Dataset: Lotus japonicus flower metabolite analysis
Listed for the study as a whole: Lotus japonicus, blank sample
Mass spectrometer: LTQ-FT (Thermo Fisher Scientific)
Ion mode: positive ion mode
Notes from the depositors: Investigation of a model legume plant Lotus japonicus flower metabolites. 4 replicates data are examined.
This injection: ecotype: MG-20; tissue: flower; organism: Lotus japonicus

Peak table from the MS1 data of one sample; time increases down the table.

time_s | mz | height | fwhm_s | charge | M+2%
1125 | 541.187 | 3.7e4 | 4 | - | -
1125 | 283.098 | 3.2e4 | 6 | - | -
1127 | 539.254 | 3.7e4 | 3 | - | -
1129 | 1184.017 | 5.2e4 | 5 | - | -
1135 | 266.233 | 5.2e4 | 3 | - | -
1135 | 249.206 | 3.4e4 | 4 | - | -
1141 | 1184.015 | 4.6e4 | 6 | - | -
1142 | 1054.960 | 5.8e4 | 7 | - | -
1142 | 1184.518 | 6.0e4 | 2 | - | -
1143 | 277.146 | 3.9e4 | 4 | - | -
1145 | 1054.460 | 5.5e4 | 4 | - | -
1145 | 305.166 | 3.7e4 | 7 | - | -
1146 | 277.148 | 1.3e4 | 3 | - | -
1146 | 283.098 | 2.4e4 | 10 | - | -
1146 | 408.640 | 2.3e4 | 10 | - | -
1150 | 439.193 | 4.6e4 | 10 | - | -
1150 | 417.187 | 2.6e4 | 10 | - | -
1151 | 391.285 | 1.2e4 | 4 | - | -
1152 | 603.173 | 3.5e4 | 7 | - | -
1153 | 278.137 | 1.2e4 | 8 | - | -
1158 | 302.143 | 9.1e3 | 4 | - | -
1160 | 224.186 | 1.7e4 | 68 | - | -
1162 | 439.169 | 9.6e3 | 4 | - | -
1164 | 360.213 | 1.2e4 | 10 | - | -
1164 | 322.295 | 8.9e3 | 5 | - | -
1165 | 203.139 | 4.6e4 | 3 | - | -
1167 | 506.187 | 1.5e4 | 7 | - | -
1168 | 271.188 | 1.7e4 | 3 | - | -
1169 | 207.160 | 3.6e4 | 3 | - | -
1171 | 279.143 | 4.2e4 | 3 | - | -
1171 | 305.166 | 9.0e3 | 14 | - | -
1171 | 333.202 | 6.4e3 | 4 | - | -
1173 | 322.295 | 1.4e4 | 12 | - | -
1173 | 250.209 | 5.9e3 | 8 | - | -
1175 | 271.188 | 6.7e3 | 3 | - | -
1175 | 610.186 | 5.0e3 | 3 | - | -
1177 | 302.143 | 6.3e3 | 13 | - | -
1177 | 241.184 | 4.9e3 | 3 | - | -
1178 | 279.144 | 4.9e4 | 2 | - | -
1178 | 446.164 | 1.4e4 | 10 | - | -
1180 | 271.188 | 5.9e3 | 6 | - | -
1181 | 437.346 | 1.3e4 | 3 | - | -
1184 | 298.069 | 1.4e4 | 15 | - | -
1186 | 364.160 | 1.7e4 | 9 | - | -
1187 | 436.342 | 2.0e4 | 89 | - | -
1188 | 434.159 | 1.3e4 | 13 | - | -
1188 | 253.220 | 6.2e3 | 10 | - | -
1189 | 411.198 | 5.8e4 | 10 | 1 | -
1189 | 416.153 | 1.1e4 | 8 | - | -
1190 | 746.237 | 5.7e3 | 3 | - | -
1190 | 278.137 | 5.1e3 | 9 | - | -
1191 | 271.187 | 2.1e4 | 3 | - | -
1191 | 305.166 | 8.2e3 | 7 | - | -
1192 | 432.150 | 1.1e4 | 16 | - | -
1194 | 279.143 | 8.9e3 | 10 | - | -
1195 | 409.182 | 1.5e4 | 10 | - | -
1195 | 611.140 | 9.9e3 | 10 | - | -
1195 | 344.065 | 6.4e3 | 4 | - | -
1196 | 305.166 | 7.7e3 | 3 | - | -
1197 | 253.221 | 1.3e4 | 6 | - | -
1197 | 500.177 | 1.4e4 | 9 | - | -
1198 | 267.236 | 1.6e4 | 109 | - | -
1198 | 333.202 | 5.8e3 | 4 | - | -
1199 | 384.115 | 7.4e3 | 4 | - | -
1200 | 241.183 | 2.4e4 | 2 | - | -
1204 | 350.145 | 1.3e4 | 8 | - | -
1204 | 305.165 | 7.3e3 | 10 | - | -
1205 | 280.248 | 6.1e3 | 7 | - | -
1205 | 283.098 | 5.1e3 | 6 | - | -
1208 | 379.150 | 3.2e4 | 3 | - | -
1208 | 312.165 | 1.0e4 | 7 | - | -
1208 | 436.138 | 4.7e3 | 4 | - | -
1209 | 279.157 | 2.9e4 | 2 | - | -
1210 | 207.159 | 9.1e3 | 13 | - | -
1210 | 344.065 | 7.3e3 | 6 | - | -
1212 | 250.208 | 1.4e4 | 2 | - | -
1212 | 463.193 | 1.0e4 | 6 | - | -
1212 | 541.202 | 7.1e3 | 6 | - | -
1212 | 452.169 | 5.6e3 | 4 | - | -
1216 | 446.164 | 3.2e4 | 9 | - | -
1217 | 344.065 | 1.2e4 | 2 | - | -
1217 | 305.165 | 7.9e3 | 8 | - | -
1218 | 455.188 | 3.2e4 | 11 | - | -
1218 | 253.220 | 7.6e3 | 9 | - | -
1218 | 302.143 | 5.3e3 | 3 | - | -
1219 | 279.144 | 4.4e4 | 2 | - | -
1219 | 298.069 | 6.1e3 | 8 | - | -
1220 | 207.161 | 3.9e4 | 2 | - | -
1220 | 278.137 | 6.0e3 | 7 | - | -
1221 | 280.248 | 6.4e3 | 11 | - | -
1223 | 434.160 | 9.7e3 | 29 | - | -
1223 | 271.188 | 7.9e3 | 3 | - | -
1223 | 541.201 | 5.0e3 | 3 | - | -
1224 | 298.186 | 2.6e4 | 10 | - | -
1225 | 450.161 | 2.5e4 | 10 | - | -
1226 | 303.141 | 1.0e4 | 5 | - | -
1226 | 281.160 | 9.9e3 | 7 | - | -
1226 | 253.220 | 1.3e4 | 7 | - | -
1227 | 586.125 | 1.1e4 | 3 | - | -
1227 | 746.237 | 3.5e4 | 12 | 1 | -
1227 | 267.155 | 3.1e4 | 13 | - | -
1227 | 305.165 | 5.3e3 | 8 | - | -
1228 | 272.110 | 1.3e4 | 10 | - | -
1229 | 250.129 | 2.9e4 | 15 | - | -
1231 | 409.182 | 1.6e4 | 9 | - | -
1231 | 453.172 | 1.5e4 | 13 | - | -
1232 | 450.155 | 6.8e3 | 4 | - | -
1233 | 279.144 | 5.9e3 | 4 | - | -
1235 | 440.196 | 1.5e4 | 11 | - | -
1236 | 444.148 | 1.3e4 | 9 | - | -
1236 | 467.224 | 6.2e3 | 5 | - | -
1238 | 295.267 | 3.7e4 | 105 | - | -
1238 | 294.259 | 1.3e4 | 52 | - | -
1238 | 439.182 | 6.0e3 | 6 | - | -
1240 | 253.220 | 9.8e3 | 3 | - | -
1241 | 271.187 | 1.9e4 | 2 | - | -
1241 | 298.068 | 1.6e4 | 2 | - | -
1241 | 344.065 | 6.0e3 | 4 | - | -
1244 | 305.166 | 5.9e3 | 13 | - | -
1245 | 250.208 | 2.6e4 | 2 | - | -
1247 | 424.254 | 1.7e4 | 8 | - | -
1248 | 612.193 | 7.4e3 | 7 | - | -
1249 | 235.116 | 4.4e4 | 2 | - | -
1250 | 322.295 | 8.8e3 | 4 | - | -
1253 | 332.134 | 1.3e4 | 8 | - | -
1253 | 519.219 | 5.9e3 | 4 | - | -
1254 | 612.194 | 5.3e3 | 4 | - | -
1257 | 382.205 | 1.4e4 | 9 | - | -
1258 | 441.208 | 1.6e4 | 10 | - | -
1259 | 370.295 | 5.7e4 | 16 | 1 | -
1260 | 506.187 | 2.5e4 | 7 | - | -
1260 | 630.205 | 6.3e3 | 4 | - | -
1262 | 328.248 | 1.8e4 | 14 | - | -
1262 | 519.218 | 9.8e3 | 4 | - | -
1263 | 603.262 | 1.5e4 | 10 | - | -
1264 | 536.198 | 2.6e4 | 10 | - | -
1264 | 316.212 | 1.3e4 | 15 | - | -
1267 | 426.085 | 8.8e3 | 4 | - | -
1268 | 356.155 | 8.4e3 | 8 | - | -
1268 | 730.168 | 9.7e3 | 5 | - | -
1269 | 450.155 | 8.2e3 | 5 | - | -
1270 | 409.182 | 2.0e4 | 9 | - | -
1270 | 207.159 | 8.8e3 | 14 | - | -
1271 | 224.149 | 7.5e3 | 7 | - | -
1273 | 312.165 | 3.7e4 | 9 | - | -
1277 | 257.179 | 1.3e4 | 21 | - | -
1279 | 630.202 | 6.3e3 | 5 | - | -
1280 | 266.228 | 4.2e3 | 3 | - | -
1281 | 294.259 | 8.0e3 | 14 | - | -
1281 | 612.193 | 6.1e3 | 7 | - | -
1283 | 441.208 | 1.8e4 | 10 | - | -
1284 | 271.188 | 4.8e3 | 3 | - | -
1286 | 207.159 | 8.6e3 | 5 | - | -
1287 | 277.135 | 1.3e4 | 3 | - | -
1287 | 486.161 | 7.1e3 | 10 | - | -
1289 | 436.343 | 1.8e4 | 19 | - | -
1289 | 322.295 | 7.2e3 | 6 | - | -
1289 | 612.193 | 6.6e3 | 4 | - | -
1290 | 346.081 | 1.1e4 | 5 | - | -
1291 | 607.204 | 4.3e4 | 5 | - | -
1292 | 411.663 | 2.2e4 | 7 | - | -
1292 | 207.159 | 1.0e4 | 4 | - | -
1296 | 933.910 | 5.5e4 | 7 | - | -
1296 | 681.274 | 4.8e4 | 8 | - | -
1296 | 550.712 | 3.5e4 | 6 | - | -
1296 | 284.106 | 2.3e4 | 4 | - | -
1296 | 811.334 | 3.1e4 | 4 | - | -
1297 | 804.351 | 6.6e4 | 10 | - | -
1298 | 325.137 | 6.6e4 | 16 | - | -
1298 | 285.114 | 5.0e4 | 11 | - | -
1298 | 300.084 | 3.8e4 | 9 | - | -
1298 | 546.236 | 6.1e4 | 12 | - | -
1300 | 1063.027 | 5.0e4 | 4 | - | -
1302 | 441.209 | 6.1e4 | 6 | - | -
1302 | 425.185 | 4.2e4 | 5 | - | -
1304 | 304.159 | 6.6e4 | 8 | - | -
1312 | 538.262 | 4.6e4 | 6 | - | -
1313 | 804.350 | 5.3e4 | 7 | - | -
1313 | 933.909 | 6.6e4 | 12 | 2 | -
1313 | 573.252 | 4.0e4 | 4 | - | -
1313 | 279.162 | 3.8e4 | 6 | - | -
1314 | 325.137 | 4.5e4 | 8 | - | -
1315 | 304.159 | 5.2e4 | 24 | - | -
1315 | 550.211 | 6.5e4 | 6 | 2 | -
1316 | 204.087 | 2.0e4 | 6 | - | -
1317 | 586.123 | 2.1e4 | 2 | - | -
1317 | 285.114 | 3.2e4 | 4 | - | -
1319 | 607.204 | 3.7e4 | 9 | - | -
1319 | 411.663 | 2.4e4 | 4 | - | -
1319 | 303.150 | 1.8e4 | 4 | - | -
1319 | 545.217 | 1.7e4 | 3 | - | -
1321 | 282.096 | 6.7e4 | 2 | - | -
1322 | 224.186 | 1.5e4 | 9 | - | -
1323 | 414.137 | 4.0e4 | 6 | - | -
1323 | 301.139 | 5.0e4 | 2 | - | -
1323 | 279.162 | 1.3e4 | 3 | - | -
1325 | 307.181 | 1.9e4 | 6 | - | -
1325 | 303.150 | 1.5e4 | 3 | - | -
1325 | 204.087 | 1.4e4 | 5 | - | -
1326 | 702.331 | 4.8e4 | 9 | - | -
1326 | 864.386 | 1.9e4 | 5 | - | -
1327 | 263.132 | 3.8e4 | 34 | - | -
1327 | 612.195 | 8.5e3 | 3 | - | -
1328 | 424.182 | 1.4e4 | 12 | - | -
1328 | 279.162 | 9.2e3 | 4 | - | -
1328 | 805.206 | 3.3e4 | 8 | - | -
1328 | 446.164 | 2.0e4 | 10 | - | -
1331 | 204.087 | 1.5e4 | 16 | - | -
1332 | 420.154 | 3.3e4 | 9 | - | -
1332 | 538.262 | 1.9e4 | 9 | - | -
1332 | 303.150 | 1.2e4 | 4 | - | -
1333 | 630.204 | 9.9e3 | 5 | - | -
1333 | 261.116 | 6.9e3 | 3 | - | -
1338 | 346.081 | 1.2e4 | 4 | - | -
1338 | 285.211 | 5.4e4 | 2 | - | -
1338 | 207.159 | 1.0e4 | 3 | - | -
1340 | 306.172 | 1.9e4 | 1 | - | -
1341 | 281.158 | 5.0e4 | 2 | - | -
1341 | 303.150 | 9.8e3 | 9 | - | -
1341 | 282.095 | 2.0e4 | 13 | - | -
1346 | 207.159 | 4.5e4 | 1 | - | -
1349 | 280.153 | 9.6e3 | 6 | - | -
1350 | 543.241 | 1.7e4 | 9 | - | -
1350 | 239.150 | 3.4e4 | 4 | - | -
1351 | 545.233 | 3.2e4 | 4 | - | -
1351 | 536.198 | 1.6e4 | 7 | - | -
1351 | 441.209 | 1.2e4 | 6 | - | -
1351 | 541.282 | 1.2e4 | 6 | - | -
1352 | 262.125 | 1.3e4 | 10 | - | -
1352 | 346.081 | 8.0e3 | 9 | - | -
1355 | 281.160 | 1.3e4 | 10 | - | -
1356 | 224.186 | 1.3e4 | 8 | - | -
1357 | 346.133 | 2.8e4 | 2 | - | -
1357 | 282.095 | 9.9e3 | 6 | - | -
1358 | 361.147 | 1.5e4 | 4 | - | -
1358 | 303.150 | 7.7e3 | 4 | - | -
1359 | 750.361 | 1.3e4 | 4 | - | -
1360 | 267.235 | 5.2e4 | 2 | - | -
1360 | 262.125 | 7.5e3 | 3 | - | -
1361 | 749.357 | 3.7e4 | 6 | - | -
1361 | 809.319 | 4.7e4 | 6 | 1 | -
1361 | 279.151 | 4.7e4 | 16 | - | -
1361 | 294.259 | 1.0e4 | 3 | - | -
1361 | 239.149 | 9.5e3 | 4 | - | -
1362 | 439.229 | 5.5e4 | 8 | - | -
1363 | 478.124 | 1.4e4 | 11 | - | -
1364 | 432.125 | 1.4e4 | 3 | - | -
1368 | 322.295 | 8.5e3 | 4 | - | -
1368 | 250.210 | 2.3e4 | 2 | - | -
1369 | 282.097 | 2.8e4 | 1 | - | -
1369 | 271.188 | 8.0e3 | 6 | - | -
1370 | 253.220 | 1.2e4 | 2 | - | -
1372 | 282.095 | 9.9e3 | 3 | - | -
1372 | 281.159 | 8.6e3 | 6 | - | -
1374 | 436.342 | 1.9e4 | 87 | - | -
1374 | 207.158 | 4.7e4 | 3 | - | -
1375 | 475.178 | 2.3e4 | 12 | - | -
1375 | 322.295 | 8.1e3 | 5 | - | -
1377 | 469.240 | 1.2e4 | 7 | - | -
1377 | 239.147 | 4.7e4 | 2 | - | -
1377 | 207.160 | 3.3e4 | 2 | - | -
1378 | 224.186 | 1.8e4 | 54 | - | -
1378 | 271.188 | 8.0e3 | 3 | - | -
1378 | 351.140 | 2.8e4 | 13 | - | -
1378 | 446.164 | 2.1e4 | 10 | - | -
1380 | 811.193 | 1.6e4 | 8 | - | -
1381 | 322.295 | 1.2e4 | 13 | - | -
1381 | 595.146 | 2.6e4 | 18 | - | -
1382 | 387.163 | 4.6e4 | 10 | - | -
1382 | 410.239 | 3.4e4 | 10 | - | -
1383 | 261.116 | 5.5e4 | 2 | - | -
1383 | 271.188 | 3.5e4 | 2 | - | -
1383 | 365.181 | 1.4e4 | 7 | - | -
1385 | 900.208 | 1.2e4 | 10 | - | -
1386 | 281.159 | 1.8e4 | 2 | - | -
1386 | 253.220 | 6.5e3 | 6 | - | -
1387 | 596.148 | 1.3e4 | 8 | - | -
1387 | 899.205 | 2.1e4 | 15 | - | -
1388 | 324.158 | 6.0e4 | 2 | - | -
1388 | 411.198 | 2.7e4 | 9 | - | -
1388 | 414.140 | 1.9e4 | 7 | - | -
1389 | 346.133 | 5.6e4 | 4 | - | -
1389 | 261.114 | 5.1e4 | 2 | - | -
1389 | 422.202 | 2.9e4 | 10 | - | -
1389 | 271.188 | 2.8e4 | 1 | - | -
1389 | 262.125 | 6.1e3 | 3 | - | -
1390 | 318.155 | 1.4e4 | 8 | - | -
1392 | 540.278 | 1.2e4 | 6 | - | -
1392 | 253.220 | 8.8e3 | 4 | - | -
1393 | 282.095 | 9.1e3 | 4 | - | -
1396 | 834.269 | 8.1e3 | 5 | - | -
1396 | 280.153 | 5.9e3 | 4 | - | -
1398 | 207.160 | 4.7e4 | 2 | - | -
1398 | 811.193 | 3.9e4 | 8 | 1 | -
1398 | 239.149 | 8.9e3 | 12 | - | -
1399 | 294.259 | 1.5e4 | 47 | - | -
1401 | 271.188 | 6.0e3 | 5 | - | -
1401 | 262.125 | 5.5e3 | 5 | - | -
1402 | 207.157 | 6.3e4 | 2 | - | -
1402 | 250.209 | 1.5e4 | 5 | - | -
1402 | 282.095 | 1.1e4 | 19 | - | -
1402 | 630.204 | 7.6e3 | 4 | - | -
1403 | 391.285 | 1.7e4 | 106 | - | -
1403 | 596.256 | 1.4e4 | 8 | - | -
1404 | 346.082 | 1.3e4 | 5 | - | -
1404 | 306.174 | 7.1e3 | 3 | - | -
1408 | 271.188 | 5.9e3 | 3 | - | -
1409 | 462.234 | 1.4e4 | 7 | - | -
1410 | 521.235 | 1.1e4 | 6 | - | -
1413 | 261.116 | 9.8e3 | 4 | - | -
1414 | 240.182 | 5.7e4 | 2 | - | -
1414 | 819.221 | 5.8e4 | 8 | 1 | -
1415 | 207.161 | 5.7e4 | 2 | - | -
1417 | 305.157 | 4.7e4 | 29 | - | -
1418 | 294.259 | 6.4e3 | 3 | - | -
1418 | 321.130 | 1.7e4 | 4 | - | -
1419 | 527.138 | 1.7e4 | 7 | - | -
1419 | 410.091 | 1.4e4 | 7 | - | -
1419 | 436.342 | 9.6e3 | 12 | - | -
1420 | 261.116 | 7.4e3 | 4 | - | -
1421 | 301.205 | 5.8e4 | 21 | - | -
1423 | 595.166 | 1.8e4 | 10 | - | -
1425 | 296.170 | 1.9e4 | 5 | - | -
1425 | 523.249 | 1.1e4 | 4 | - | -
1425 | 819.221 | 8.2e3 | 3 | - | -
1426 | 304.159 | 1.1e4 | 3 | - | -
1428 | 321.130 | 2.2e4 | 4 | - | -
1428 | 483.234 | 3.9e4 | 7 | - | -
1430 | 411.194 | 2.1e4 | 6 | - | -
1430 | 1023.309 | 3.0e4 | 8 | - | -
1430 | 453.296 | 2.9e4 | 10 | - | -
1430 | 467.222 | 2.7e4 | 12 | - | -
1430 | 465.206 | 2.2e4 | 11 | - | -
1431 | 817.368 | 4.9e4 | 6 | - | -
1431 | 461.155 | 1.8e4 | 4 | - | -
1432 | 1024.315 | 1.9e4 | 2 | - | -
1433 | 817.870 | 4.6e4 | 6 | 2 | -
1433 | 632.252 | 1.7e4 | 6 | - | -
1436 | 543.219 | 3.6e4 | 7 | - | -
1436 | 391.285 | 1.3e4 | 4 | - | -
1440 | 799.257 | 4.2e4 | 17 | - | -
1441 | 356.155 | 9.7e3 | 4 | - | -
1443 | 817.267 | 1.4e4 | 9 | - | -
1443 | 271.188 | 8.3e3 | 3 | - | -
1443 | 598.260 | 7.7e3 | 4 | - | -
1446 | 411.197 | 1.6e4 | 6 | - | -
1446 | 977.306 | 2.0e4 | 6 | - | -
1446 | 413.142 | 1.4e4 | 6 | - | -
1448 | 795.197 | 3.2e4 | 8 | 1 | -
1448 | 282.095 | 7.9e3 | 5 | - | -
1450 | 449.108 | 8.3e3 | 3 | - | -
1450 | 294.259 | 1.3e4 | 23 | - | -
1450 | 818.274 | 8.0e3 | 6 | - | -
1450 | 253.220 | 6.3e3 | 7 | - | -
1452 | 250.209 | 6.0e3 | 6 | - | -
1454 | 306.174 | 5.3e3 | 3 | - | -
1455 | 626.231 | 3.0e4 | 9 | - | -
1455 | 597.173 | 9.4e3 | 5 | - | -
1455 | 613.158 | 6.7e3 | 7 | - | -
1456 | 263.132 | 4.9e3 | 4 | - | -
1457 | 282.096 | 2.0e4 | 3 | - | -
1457 | 627.234 | 7.1e3 | 4 | - | -
1459 | 256.174 | 6.5e4 | 2 | - | -
1459 | 207.159 | 4.5e4 | 2 | - | -
1460 | 253.220 | 9.1e3 | 2 | - | -
1460 | 263.132 | 7.8e3 | 2 | - | -
1461 | 597.173 | 1.0e4 | 7 | - | -
1461 | 239.149 | 2.5e4 | 2 | - | -
1461 | 387.126 | 1.2e4 | 5 | - | -
1461 | 596.153 | 7.2e3 | 6 | - | -
1462 | 405.023 | 2.1e4 | 5 | - | -
1462 | 382.171 | 4.6e4 | 9 | - | -
1462 | 389.051 | 2.1e4 | 9 | - | -
1462 | 564.100 | 1.2e4 | 6 | - | -
1462 | 635.160 | 9.0e3 | 16 | - | -
1463 | 342.213 | 1.2e4 | 3 | - | -
1463 | 618.149 | 8.6e3 | 5 | - | -
1464 | 312.028 | 1.1e4 | 6 | - | -
1464 | 284.111 | 8.7e3 | 4 | - | -
1465 | 643.152 | 9.9e3 | 6 | - | -
1465 | 614.181 | 3.6e4 | 53 | - | -
1468 | 422.203 | 1.6e4 | 8 | - | -
1468 | 818.275 | 1.7e4 | 8 | - | -
1469 | 250.209 | 1.4e4 | 5 | - | -
1469 | 449.109 | 1.5e4 | 8 | - | -
1469 | 613.159 | 1.1e4 | 28 | - | -
1469 | 305.157 | 9.9e3 | 25 | - | -
1469 | 261.116 | 7.2e3 | 8 | - | -
1470 | 796.204 | 3.1e4 | 9 | - | -
1470 | 1367.386 | 1.2e4 | 7 | - | -
1470 | 857.169 | 9.0e3 | 5 | - | -
1472 | 643.131 | 6.5e3 | 6 | - | -
1473 | 306.175 | 1.8e4 | 6 | - | -
1473 | 579.205 | 2.6e4 | 9 | - | -
1473 | 562.178 | 1.2e4 | 6 | - | -
1474 | 597.173 | 1.0e4 | 37 | - | -
1475 | 643.153 | 3.2e4 | 9 | 1 | -
1475 | 784.153 | 2.1e4 | 9 | 1 | -
1475 | 294.259 | 1.4e4 | 6 | - | -
1475 | 271.188 | 9.0e3 | 26 | - | -
